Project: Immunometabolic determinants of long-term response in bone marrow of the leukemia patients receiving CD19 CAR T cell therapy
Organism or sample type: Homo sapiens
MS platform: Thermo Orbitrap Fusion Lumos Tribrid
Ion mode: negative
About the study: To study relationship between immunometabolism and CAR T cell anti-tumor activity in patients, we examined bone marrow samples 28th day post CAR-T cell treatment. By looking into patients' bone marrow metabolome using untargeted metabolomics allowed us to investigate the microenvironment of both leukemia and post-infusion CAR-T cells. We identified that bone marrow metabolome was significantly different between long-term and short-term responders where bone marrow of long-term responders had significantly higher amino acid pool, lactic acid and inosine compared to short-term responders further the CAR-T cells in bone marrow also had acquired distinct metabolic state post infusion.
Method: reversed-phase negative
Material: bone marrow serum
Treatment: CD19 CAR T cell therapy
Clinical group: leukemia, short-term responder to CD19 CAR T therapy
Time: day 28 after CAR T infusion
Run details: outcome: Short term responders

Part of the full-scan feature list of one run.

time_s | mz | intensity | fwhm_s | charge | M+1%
779 | 150.9164 | 3.6e5 | 8 | - | -
779 | 629.6873 | 3.4e5 | 5 | - | -
779 | 358.8475 | 2.6e5 | 4 | - | -
779 | 707.7033 | 7.7e5 | 6 | - | -
779 | 708.7014 | 7.2e5 | 6 | 1 | 69
779 | 855.6339 | 6.0e5 | 4 | 1 | 65
779 | 854.6356 | 5.5e5 | 4 | - | -
779 | 480.7577 | 5.2e5 | 7 | - | -
779 | 481.7559 | 5.0e5 | 7 | - | -
779 | 252.8597 | 4.8e5 | 7 | - | -
779 | 206.8743 | 4.1e5 | 7 | - | -
779 | 479.7597 | 4.0e5 | 6 | - | -
779 | 679.7074 | 3.2e5 | 6 | - | -
779 | 1003.5646 | 2.3e5 | 3 | - | -
780 | 785.6500 | 1.3e6 | 5 | - | -
780 | 482.7542 | 3.7e5 | 7 | - | -
780 | 950.4911 | 3.7e5 | 10 | - | -
780 | 745.6184 | 2.8e5 | 5 | - | -
780 | 714.1801 | 2.6e5 | 2 | - | -
780 | 829.6354 | 2.4e5 | 5 | 1 | 64
780 | 677.7122 | 2.4e5 | 5 | - | -
780 | 666.6727 | 2.3e5 | 5 | - | -
780 | 759.6513 | 2.3e5 | 5 | - | -
780 | 859.6257 | 2.1e5 | 4 | - | -
780 | 251.8620 | 8.9e5 | 7 | - | -
780 | 937.5732 | 8.7e5 | 4 | 1 | 68
780 | 936.5750 | 7.6e5 | 4 | - | -
780 | 935.5768 | 6.0e5 | 4 | - | -
780 | 788.1456 | 4.0e5 | 4 | - | -
780 | 863.1083 | 3.4e5 | 5 | - | -
780 | 934.5783 | 3.3e5 | 4 | - | -
780 | 315.8581 | 3.2e5 | 7 | - | -
780 | 862.1104 | 3.1e5 | 3 | - | -
780 | 774.1479 | 2.8e5 | 3 | 2 | 90
780 | 760.6492 | 2.7e5 | 5 | - | -
780 | 787.1475 | 2.6e5 | 3 | - | -
780 | 781.6327 | 2.5e5 | 4 | - | -
780 | 848.6116 | 2.4e5 | 3 | 2 | 89
780 | 744.6208 | 2.4e5 | 5 | - | -
780 | 783.6302 | 2.3e5 | 4 | - | -
